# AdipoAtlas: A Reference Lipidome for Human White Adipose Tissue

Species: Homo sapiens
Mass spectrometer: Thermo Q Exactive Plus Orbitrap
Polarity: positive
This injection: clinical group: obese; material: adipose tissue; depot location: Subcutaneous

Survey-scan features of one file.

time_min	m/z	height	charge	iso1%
25.50	159.011	3.3e6	-	-
25.50	214.085	2.2e6	-	-
25.50	125.986	7.4e5	-	-
25.53	118.065	1.8e6	-	-
25.54	125.986	6.6e5	-	-
25.55	149.023	2.7e6	-	-
25.55	214.095	1.6e6	-	-
25.55	114.092	1.6e6	-	-
25.59	883.772	5.5e6	1	57
25.59	899.746	1.7e6	1	60
25.59	852.801	1.7e6	-	-
25.60	102.092	3.0e6	-	-
25.60	114.092	1.7e6	-	-
25.60	160.023	9.5e5	-	-
25.61	214.084	2.2e6	-	-
25.63	214.085	2.0e6	-	-
25.63	158.964	1.0e6	-	-
25.64	146.980	2.0e6	-	-
25.64	857.756	1.0e6	1	63
25.65	853.804	8.8e5	-	-
25.67	103.956	7.1e5	-	-
25.68	214.095	1.8e6	-	-
25.69	149.023	2.9e6	-	-
25.72	114.092	1.7e6	-	-
25.74	146.980	2.0e6	-	-
25.75	125.986	8.7e5	-	-
25.77	232.119	1.2e6	-	-
25.77	158.964	1.1e6	-	-
25.79	144.982	4.3e6	-	-
25.79	214.095	1.6e6	-	-
25.82	214.084	2.4e6	-	-
25.83	146.980	1.9e6	-	-
25.83	114.092	1.6e6	-	-
25.83	159.030	1.5e6	-	-
25.84	160.023	9.1e5	-	-
25.85	216.923	1.2e6	-	-
25.86	149.023	2.9e6	-	-
25.87	144.982	4.2e6	-	-
25.87	114.092	1.6e6	-	-
25.88	214.095	1.9e6	-	-
25.90	212.074	2.5e6	-	-
25.92	214.085	2.2e6	-	-
25.92	215.089	2.2e6	-	-
25.92	158.964	1.1e6	-	-
25.92	103.956	6.6e5	-	-
25.93	199.189	1.9e6	-	-
25.94	146.980	1.9e6	-	-
25.94	118.065	1.6e6	-	-
25.94	294.939	5.5e5	-	-
25.95	121.123	1.8e6	-	-
25.95	114.092	1.7e6	-	-
25.97	226.951	5.0e6	-	-
25.97	214.095	1.6e6	-	-
25.99	159.011	3.3e6	-	-
25.99	214.085	2.5e6	-	-
25.99	102.092	2.1e6	-	-
25.99	146.980	2.0e6	-	-
26.02	146.980	2.0e6	-	-
26.05	146.980	2.0e6	-	-
26.06	144.982	4.4e6	-	-
26.06	103.956	8.3e5	-	-
26.08	149.023	3.0e6	-	-
26.10	214.085	2.1e6	-	-
26.11	160.023	9.3e5	-	-
26.11	214.095	2.4e6	-	-
26.11	103.956	8.3e5	-	-
26.11	324.207	7.0e5	-	-
26.12	125.986	8.7e5	-	-
26.13	212.074	2.6e6	-	-
26.15	146.980	2.2e6	-	-
26.16	114.092	1.7e6	-	-
26.16	121.123	1.7e6	-	-
26.18	118.065	1.8e6	-	-
26.18	159.030	1.2e6	-	-
26.18	199.189	1.8e6	1	9
26.19	114.092	1.7e6	-	-
26.20	214.095	2.0e6	-	-
26.20	214.085	1.8e6	-	-
26.20	160.023	8.9e5	1	11
26.21	215.095	6.3e5	-	-
26.24	932.863	6.4e5	1	56
26.24	937.819	6.2e5	1	73
26.24	118.065	1.7e6	-	-
26.24	158.964	1.2e6	-	-
26.26	223.096	1.7e6	-	-
26.27	102.092	3.5e6	-	-
26.27	212.074	2.5e6	-	-
26.30	212.074	2.3e6	-	-
26.30	214.084	1.9e6	-	-
26.30	125.986	8.5e5	-	-
26.32	149.023	2.9e6	-	-
26.32	114.092	1.7e6	-	-
26.32	911.803	9.4e5	-	-
26.33	144.982	4.6e6	-	-
26.33	118.065	1.7e6	-	-
26.36	214.084	2.2e6	-	-
26.37	906.847	1.1e6	1	63
26.37	912.806	6.5e5	1	39
26.38	146.980	2.1e6	-	-
26.39	149.023	2.9e6	-	-
26.39	160.023	9.0e5	-	-
26.40	223.096	1.8e6	-	-
26.43	102.092	3.1e6	-	-
26.43	149.023	3.0e6	-	-
26.43	158.154	9.1e5	-	-
26.44	146.980	2.1e6	-	-
26.44	119.086	5.6e5	-	-
26.45	214.095	1.8e6	-	-
26.46	118.065	1.7e6	-	-
26.49	159.011	3.2e6	-	-
26.49	121.123	1.9e6	-	-
26.50	158.154	8.7e5	-	-
26.51	214.085	2.0e6	-	-
26.51	159.030	1.4e6	-	-
26.52	215.089	2.1e6	-	-
26.53	223.096	1.8e6	-	-
26.54	159.011	3.2e6	-	-
26.54	114.092	1.6e6	-	-
26.55	145.017	9.1e5	-	-
26.55	103.956	8.5e5	-	-
26.56	149.023	3.1e6	-	-
26.57	146.980	2.2e6	-	-
26.58	144.982	4.8e6	-	-
26.58	163.028	5.8e5	-	-
26.60	114.092	1.7e6	-	-
26.60	159.030	1.4e6	-	-
26.61	158.154	9.2e5	-	-
26.62	212.074	2.7e6	-	-
26.62	102.092	3.3e6	-	-
26.62	199.189	1.8e6	-	-
26.62	284.295	6.2e5	-	-
26.67	216.923	1.1e6	-	-
26.70	149.023	3.0e6	-	-
26.71	114.092	1.6e6	-	-
26.71	214.098	5.8e5	-	-
26.72	214.085	2.2e6	-	-
26.72	215.089	1.9e6	-	-
26.73	214.095	1.9e6	-	-
26.73	159.030	1.2e6	-	-
26.76	158.964	1.2e6	-	-
26.78	149.023	3.2e6	-	-
26.78	160.023	8.1e5	-	-
26.79	102.092	2.3e6	-	-
26.80	226.951	5.0e6	-	-
26.80	158.964	1.0e6	-	-
26.82	214.084	2.2e6	-	-
26.82	118.065	1.6e6	-	-
26.83	236.071	4.2e6	-	-
26.83	102.092	3.3e6	-	-
26.84	177.055	3.5e6	-	-
26.85	118.065	1.8e6	-	-
26.85	158.964	1.1e6	-	-
26.88	146.980	2.3e6	-	-
26.88	199.189	1.8e6	1	6
26.88	114.092	1.7e6	-	-
26.90	216.096	1.6e6	-	-
26.92	114.092	1.7e6	-	-
26.94	577.480	6.3e5	-	-
26.94	563.465	5.1e5	-	-
26.95	141.000	5.7e6	-	-
26.95	146.980	2.4e6	-	-
26.95	160.023	1.0e6	-	-
26.95	103.956	8.2e5	-	-
26.96	159.030	1.4e6	-	-
26.96	145.017	9.4e5	-	-
26.97	177.055	3.5e6	-	-
26.98	215.089	2.0e6	-	-
26.99	125.986	1.1e6	-	-
27.00	214.095	1.8e6	-	-
27.01	158.964	1.2e6	-	-
27.02	226.951	4.8e6	-	-
27.02	214.085	2.3e6	-	-
27.02	159.030	1.3e6	-	-
27.06	146.980	2.4e6	-	-
27.07	118.065	1.7e6	-	-
27.07	223.096	1.7e6	-	-
27.07	121.123	1.6e6	-	-
27.08	214.085	2.2e6	-	-
27.08	103.956	9.3e5	-	-
27.09	149.023	3.1e6	-	-
27.12	591.496	9.2e5	-	-
27.13	121.123	2.0e6	-	-
27.13	218.084	6.6e5	-	-
27.15	215.089	2.0e6	-	-
27.15	159.030	1.4e6	-	-
27.16	145.017	1.1e6	-	-
27.16	125.986	1.1e6	-	-
27.17	214.095	1.9e6	-	-
27.22	159.030	1.1e6	-	-
27.24	160.023	9.0e5	-	-
27.24	200.074	6.4e5	1	16
27.25	146.980	2.5e6	-	-
27.30	158.964	1.1e6	-	-
27.33	160.023	9.6e5	-	-
27.33	212.074	2.6e6	-	-
27.33	158.964	1.1e6	-	-
27.34	121.123	1.8e6	-	-
27.35	114.092	1.7e6	-	-
27.36	102.092	2.8e6	-	-
27.38	149.023	3.0e6	-	-
27.39	144.982	5.5e6	-	-
27.39	121.123	1.8e6	-	-
27.39	223.096	1.7e6	-	-
27.39	908.863	9.0e5	1	64
27.39	914.822	6.4e5	-	-
27.40	159.011	3.2e6	-	-
27.41	215.089	1.9e6	-	-
27.41	114.092	1.7e6	-	-
27.41	217.089	1.6e6	-	-
27.41	158.964	1.2e6	-	-
27.41	160.023	9.2e5	-	-
27.43	226.951	5.3e6	1	4
27.44	199.189	1.8e6	-	-
27.44	159.030	1.5e6	-	-
27.44	362.926	1.2e6	1	7
27.45	430.914	1.1e6	1	8
27.45	913.819	1.0e6	-	-
27.45	498.901	7.0e5	1	9
27.45	929.793	6.9e5	1	72
27.46	114.092	1.6e6	-	-
27.46	102.128	9.2e5	-	-
27.46	424.897	6.6e5	-	-
27.48	177.055	2.7e6	-	-
27.48	125.986	2.0e6	-	-
27.48	189.097	1.5e6	1	10
27.48	356.909	7.2e5	-	-
27.50	102.092	3.5e6	-	-
27.50	212.074	2.4e6	-	-
27.50	170.066	1.5e6	1	8
27.50	164.921	6.3e5	-	-
27.50	272.944	5.1e5	-	-
27.51	288.922	2.0e6	1	8
27.51	163.028	1.6e6	-	-
27.52	105.954	2.7e6	-	-
27.52	252.045	1.7e6	1	14
27.52	220.934	1.5e6	1	5
27.52	101.080	6.0e5	-	-
27.52	113.108	6.0e5	-	-
27.52	418.880	1.0e6	-	-
27.52	143.997	8.8e5	-	-
27.53	145.985	4.1e6	-	-
27.53	147.984	1.4e6	-	-
27.54	350.892	1.6e6	1	6
27.54	171.186	7.7e5	1	15
27.55	205.075	5.7e6	-	-
27.55	223.085	1.1e6	1	11
27.55	480.850	6.5e5	-	-
27.56	123.965	4.9e6	-	-
27.56	214.095	1.5e6	-	-
27.56	412.863	7.8e5	-	-
27.57	160.023	7.8e5	-	-
27.57	300.915	7.4e5	-	-
27.57	292.986	7.2e5	-	-
27.58	143.997	2.4e6	-	-
27.58	131.962	1.8e6	-	-
27.58	282.905	1.5e6	-	-
27.58	165.016	1.2e6	-	-
27.58	152.947	8.9e5	-	-
27.58	542.821	6.4e5	-	-
27.58	126.990	6.7e5	-	-
27.58	404.933	5.3e5	-	-
27.59	163.028	4.6e6	-	-
27.59	214.095	1.7e6	-	-
27.59	274.975	1.1e6	-	-
27.59	187.047	7.8e5	-	-
27.59	246.101	7.1e5	-	-
27.60	233.915	7.7e5	-	-
27.62	131.962	2.6e6	-	-
27.62	204.054	1.7e6	-	-
27.62	362.886	7.3e5	-	-
27.62	316.002	6.7e5	-	-
27.63	255.944	1.5e6	-	-
27.63	232.928	1.0e6	-	-
27.63	273.955	7.6e5	-	-
27.63	227.070	6.2e5	-	-
27.63	385.902	5.2e5	-	-
27.65	214.917	2.1e6	1	6
27.65	224.128	1.8e6	-	-
27.65	146.977	1.2e6	-	-
27.65	474.833	1.0e6	-	-
27.65	344.875	7.3e5	-	-
27.65	214.097	6.9e5	-	-
27.65	146.977	8.5e5	-	-
27.65	126.990	7.6e5	-	-
27.65	246.876	5.2e5	-	-
27.66	143.997	2.9e6	-	-
27.66	242.881	1.5e6	-	-
27.66	185.023	6.0e5	-	-
27.67	147.977	1.5e6	1	8
27.67	190.979	1.2e6	-	-
27.67	266.961	8.4e5	-	-
27.68	149.953	1.9e6	-	-
27.68	244.879	1.6e6	-	-
27.68	268.960	8.0e5	-	-
27.68	153.948	7.6e5	-	-
27.68	235.913	5.8e5	-	-
27.69	131.962	4.2e6	1	4
27.69	145.979	3.0e6	-	-
27.69	252.909	2.1e6	1	8
27.69	103.954	5.3e5	-	-
27.70	101.079	6.1e5	-	-
27.71	151.950	1.1e6	-	-
27.71	144.749	5.6e5	-	-
27.71	194.975	5.2e5	-	-
27.72	226.913	1.4e6	-	-
27.72	104.959	1.4e6	-	-
27.73	224.914	1.7e6	-	-
27.73	192.976	6.7e5	-	-
27.77	118.065	2.4e6	-	-
27.77	133.960	1.5e6	-	-
27.77	189.980	1.1e6	-	-
27.77	131.962	3.6e6	-	-
27.78	278.911	5.3e5	-	-
27.78	150.951	5.3e5	-	-
27.82	191.978	5.8e5	-	-
27.83	144.979	1.9e6	-	-
27.83	148.953	1.0e6	-	-
27.84	131.962	3.0e6	-	-
27.85	141.000	3.5e6	-	-
27.85	214.085	1.1e6	-	-
27.86	118.065	2.4e6	-	-
27.88	104.959	7.9e5	-	-
27.90	147.984	4.9e6	-	-
27.90	167.013	2.8e6	-	-
27.92	143.997	7.3e5	-	-
27.93	102.092	2.1e6	-	-
27.94	216.085	5.5e6	-	-
27.94	118.065	2.2e6	-	-
27.97	125.986	4.1e6	-	-
27.97	212.074	1.6e6	-	-
27.97	144.979	1.4e6	-	-
28.00	216.085	5.3e6	-	-
28.01	141.000	2.9e6	-	-
28.01	214.084	7.8e5	-	-
28.02	118.065	2.3e6	-	-
28.02	199.189	1.5e6	-	-
28.03	102.092	1.7e6	-	-
28.03	145.979	1.0e6	-	-
28.06	216.085	5.5e6	-	-
28.06	214.084	8.6e5	-	-
28.07	145.979	9.9e5	-	-
28.09	125.986	2.9e6	-	-
28.11	101.080	6.2e5	-	-
28.19	141.000	3.0e6	-	-
28.20	214.084	9.1e5	-	-
28.22	145.986	4.1e6	-	-
28.22	199.189	1.1e6	-	-
28.22	131.962	7.2e5	-	-
28.22	100.076	5.7e6	-	-
28.24	121.966	5.4e6	-	-
28.24	164.013	1.1e6	-	-
28.27	214.084	7.6e5	-	-
28.28	100.076	5.3e6	-	-
28.28	118.065	2.3e6	-	-
28.28	199.189	1.3e6	1	9
28.29	216.085	5.5e6	-	-
28.29	215.089	8.5e5	-	-
28.31	125.986	2.2e6	-	-
28.32	121.966	4.1e6	-	-
28.33	164.921	5.9e5	-	-
28.34	105.954	3.7e6	-	-
28.34	123.965	2.3e6	-	-
28.35	125.986	2.2e6	-	-
28.36	214.084	7.5e5	-	-
28.37	216.085	4.4e6	-	-
28.38	145.986	2.8e6	-	-
28.38	118.065	2.1e6	-	-
28.39	102.092	1.9e6	-	-
28.39	147.984	1.1e6	-	-
28.39	164.921	5.7e5	-	-
28.41	125.986	2.0e6	-	-
28.43	118.065	2.1e6	-	-
28.45	214.084	8.0e5	-	-
28.45	159.030	5.3e5	-	-
28.46	216.085	4.6e6	1	11
28.47	141.000	2.9e6	-	-
28.48	121.966	3.4e6	-	-
28.48	164.921	5.8e5	-	-
28.49	102.092	2.2e6	-	-
28.50	199.189	1.5e6	-	-
28.53	214.084	7.9e5	-	-
28.54	100.076	5.8e6	-	-
28.54	125.986	2.1e6	-	-
28.54	164.921	6.5e5	-	-
28.56	123.965	1.4e6	-	-
28.56	212.074	1.3e6	-	-
28.58	118.065	2.3e6	-	-
28.58	164.921	6.3e5	-	-
28.61	100.076	5.7e6	-	-
28.61	210.058	7.6e5	-	-
28.62	118.065	2.2e6	-	-
28.63	216.085	4.8e6	-	-
28.64	171.149	5.2e5	-	-
28.69	100.076	5.6e6	1	9
28.69	114.092	7.8e5	-	-
28.70	103.956	4.4e6	-	-
28.72	103.956	4.5e6	-	-
28.72	105.954	2.0e6	-	-
28.72	164.921	6.1e5	-	-
28.73	125.986	1.9e6	-	-
